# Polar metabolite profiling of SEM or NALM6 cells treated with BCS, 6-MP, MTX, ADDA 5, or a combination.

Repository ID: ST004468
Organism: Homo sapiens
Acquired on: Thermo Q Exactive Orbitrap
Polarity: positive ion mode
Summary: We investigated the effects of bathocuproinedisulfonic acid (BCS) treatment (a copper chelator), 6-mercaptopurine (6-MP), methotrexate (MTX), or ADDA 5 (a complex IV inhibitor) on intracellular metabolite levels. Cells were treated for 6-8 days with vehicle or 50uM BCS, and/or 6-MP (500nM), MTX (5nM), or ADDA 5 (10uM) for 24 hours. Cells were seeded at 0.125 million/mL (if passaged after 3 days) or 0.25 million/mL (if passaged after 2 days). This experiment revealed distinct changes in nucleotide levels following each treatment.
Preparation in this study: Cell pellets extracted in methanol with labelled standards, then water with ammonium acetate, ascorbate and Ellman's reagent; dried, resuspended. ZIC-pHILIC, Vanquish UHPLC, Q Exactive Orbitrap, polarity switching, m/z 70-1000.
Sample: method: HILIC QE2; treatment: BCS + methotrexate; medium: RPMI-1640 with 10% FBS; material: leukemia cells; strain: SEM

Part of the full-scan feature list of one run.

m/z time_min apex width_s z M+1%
128.034 8.55 6.9e5 32 - -
337.030 8.55 5.5e5 12 - -
346.057 8.55 4.8e5 10 - -
291.068 8.55 3.9e5 13 - -
277.074 8.55 3.5e5 28 - -
372.139 8.55 3.4e5 20 - -
234.061 8.55 3.3e5 25 - -
362.108 8.55 3.1e5 39 - -
182.045 8.55 3.1e5 34 - -
272.040 8.55 3.1e5 9 - -
380.118 8.55 3.0e5 28 - -
334.076 8.55 2.8e5 10 - -
300.070 8.55 2.6e5 59 - -
345.042 8.55 2.5e5 12 - -
244.092 8.55 2.4e5 59 - -
100.039 8.55 2.3e5 12 - -
285.094 8.55 2.3e5 104 - -
402.113 8.55 2.2e5 16 - -
361.076 8.55 2.2e5 13 - -
344.097 8.55 2.1e5 10 - -
231.061 8.55 1.9e5 13 - -
115.039 8.55 1.4e5 10 - -
246.001 8.55 1.4e5 16 - -
143.056 8.57 6.8e5 10 - -
344.058 8.57 4.9e5 25 - -
158.045 8.57 4.7e5 66 - -
392.118 8.57 4.5e5 25 - -
314.084 8.57 4.3e5 12 - -
401.068 8.57 3.7e5 13 - -
118.050 8.57 3.5e5 15 - -
297.069 8.57 3.4e5 15 - -
401.214 8.57 3.2e5 26 - -
469.038 8.57 2.9e5 7 - -
464.084 8.57 2.9e5 6 - -
375.091 8.57 2.9e5 25 - -
354.103 8.57 2.8e5 18 - -
423.124 8.57 2.4e5 16 - -
389.118 8.57 2.4e5 34 - -
366.102 8.57 2.3e5 12 - -
301.066 8.57 2.2e5 28 - -
379.134 8.57 2.1e5 16 - -
256.263 8.57 2.0e5 22 - -
110.024 8.57 1.9e5 20 - -
301.053 8.57 1.9e5 7 - -
198.076 8.57 1.7e5 37 - -
292.113 8.59 1.2e6 10 - -
183.076 8.59 9.3e5 18 - -
175.071 8.59 8.3e5 12 - -
191.103 8.59 7.5e5 7 - -
273.071 8.59 6.8e5 28 - -
456.070 8.59 5.4e5 15 - -
405.113 8.59 5.0e5 60 - -
404.129 8.59 4.1e5 69 - -
378.102 8.59 3.9e5 35 - -
260.087 8.59 3.4e5 10 - -
384.103 8.59 3.3e5 12 - -
106.086 8.59 2.9e5 41 - -
124.039 8.59 2.5e5 92 - -
135.055 8.59 2.0e5 45 - -
364.067 8.59 2.0e5 6 - -
139.039 8.59 1.9e5 9 - -
438.059 8.59 1.8e5 9 - -
531.156 8.59 1.7e5 18 - -
206.066 8.62 1.2e6 10 - -
104.071 8.62 1.0e6 69 - -
227.066 8.62 8.0e5 38 - -
344.108 8.62 7.1e5 12 - -
225.071 8.62 6.0e5 18 - -
129.018 8.62 5.7e5 12 - -
347.058 8.62 5.6e5 13 - -
285.046 8.62 5.1e5 10 - -
184.024 8.62 4.5e5 18 - -
351.102 8.62 3.6e5 18 - -
200.055 8.62 3.0e5 70 - -
139.003 8.62 2.5e5 7 - -
88.022 8.62 2.4e5 612 - -
365.118 8.62 2.3e5 70 - -
316.102 8.62 2.2e5 26 - -
407.081 8.62 1.9e5 19 - -
183.040 8.62 1.8e5 15 - -
173.044 8.62 1.8e5 31 - -
332.095 8.64 1.2e6 12 - -
336.052 8.64 1.2e6 9 - -
448.050 8.64 1.1e6 9 - -
209.077 8.64 1.1e6 18 - -
206.102 8.64 1.0e6 26 - -
499.056 8.64 9.8e5 9 - -
342.043 8.64 9.2e5 9 - -
349.123 8.64 9.1e5 13 - -
210.061 8.64 8.6e5 18 - -
497.059 8.64 8.6e5 9 - -
177.043 8.64 8.2e5 9 - -
338.098 8.64 7.5e5 16 1 35
719.056 8.64 7.1e5 9 - -
340.077 8.64 6.7e5 10 - -
393.049 8.64 6.6e5 9 - -
179.040 8.64 6.2e5 10 - -
391.052 8.64 6.0e5 12 - -
442.059 8.64 5.9e5 9 - -
292.066 8.64 5.4e5 28 - -
218.066 8.64 5.1e5 28 - -
307.065 8.64 5.0e5 12 - -
332.146 8.64 4.8e5 13 - -
707.074 8.64 4.6e5 7 - -
450.047 8.64 4.4e5 9 - -
366.132 8.64 4.4e5 12 - -
503.050 8.64 4.3e5 7 - -
287.043 8.64 4.2e5 7 - -
228.050 8.64 4.2e5 15 - -
283.049 8.64 4.2e5 9 - -
189.051 8.64 4.1e5 21 - -
157.013 8.64 4.0e5 15 - -
375.198 8.64 3.8e5 12 - -
205.082 8.64 3.7e5 19 - -
144.029 8.64 3.7e5 16 - -
186.040 8.64 3.6e5 21 - -
213.048 8.64 3.4e5 25 - -
328.113 8.64 3.3e5 18 - -
395.046 8.64 3.3e5 7 - -
261.060 8.64 3.1e5 28 - -
338.341 8.64 3.1e5 26 - -
155.034 8.64 2.7e5 25 - -
274.055 8.64 2.7e5 28 - -
113.023 8.64 2.5e5 31 - -
159.113 8.64 2.5e5 241 - -
172.024 8.64 2.5e5 19 - -
385.134 8.64 2.5e5 13 - -
207.061 8.64 2.4e5 22 - -
143.034 8.64 2.2e5 25 - -
434.093 8.64 2.2e5 59 - -
342.102 8.64 2.1e5 16 - -
357.140 8.64 2.1e5 59 - -
363.102 8.64 2.0e5 37 - -
432.124 8.64 1.8e5 18 - -
368.108 8.64 1.8e5 10 - -
161.096 8.64 1.8e5 45 - -
501.054 8.67 9.4e5 9 - -
170.045 8.67 8.0e5 10 - -
111.019 8.67 7.7e5 10 - -
204.063 8.67 6.2e5 10 - -
113.034 8.67 5.8e5 23 - -
335.108 8.67 5.2e5 29 - -
239.139 8.67 5.0e5 28 - -
396.113 8.67 4.2e5 13 - -
111.008 8.67 3.8e5 16 - -
103.058 8.67 3.8e5 19 - -
186.053 8.67 3.0e5 7 - -
389.055 8.67 2.7e5 9 - -
141.029 8.67 2.6e5 13 - -
495.062 8.67 2.6e5 6 - -
451.119 8.67 2.3e5 29 - -
321.129 8.67 2.3e5 41 - -
364.134 8.67 2.2e5 15 - -
663.452 8.67 2.2e5 101 - -
276.118 8.67 2.1e5 13 - -
412.117 8.69 8.9e5 7 - -
133.063 8.69 6.2e5 12 - -
149.034 8.69 6.2e5 15 - -
124.073 8.69 4.9e5 7 - -
85.039 8.69 4.0e5 9 - -
311.108 8.69 2.9e5 7 - -
146.165 8.69 2.4e5 28 - -
240.107 8.69 2.0e5 25 - -
221.077 8.69 1.8e5 16 - -
255.059 8.72 7.2e5 21 - -
180.113 8.72 2.7e5 35 - -
179.045 8.72 2.6e5 6 - -
218.113 8.72 2.6e5 21 - -
141.999 8.72 2.4e5 13 - -
362.082 8.72 1.8e5 6 - -
173.201 8.72 1.5e5 25 - -
258.098 8.74 9.6e5 18 - -
174.128 8.74 3.1e5 171 - -
176.092 8.74 2.8e5 13 - -
635.037 8.74 1.5e5 10 - -
322.124 8.77 7.1e5 12 - -
294.109 8.77 7.0e5 9 - -
135.096 8.77 3.0e5 15 - -
86.096 8.77 2.7e5 19 - -
432.143 8.77 2.0e5 12 - -
128.143 8.77 1.7e5 31 - -
284.106 8.77 1.5e5 12 - -
352.320 8.77 1.5e5 15 - -
89.060 8.77 1.3e5 7 - -
280.091 8.79 1.0e6 15 - -
159.076 8.79 6.4e5 16 - -
199.060 8.79 3.5e5 21 - -
71.073 8.79 2.0e5 13 - -
329.097 8.79 1.4e5 25 - -
255.108 8.79 1.2e5 13 - -
259.107 8.81 6.3e5 15 - -
314.107 8.81 3.7e5 25 - -
356.071 8.81 1.6e5 15 - -
194.118 8.81 1.4e5 21 - -
454.119 8.81 1.3e5 18 - -
363.103 8.81 1.0e5 12 - -
89.071 8.81 1.0e5 15 - -
296.097 8.84 1.2e6 19 1 15
124.999 8.84 1.0e6 16 - -
258.091 8.84 4.2e5 15 - -
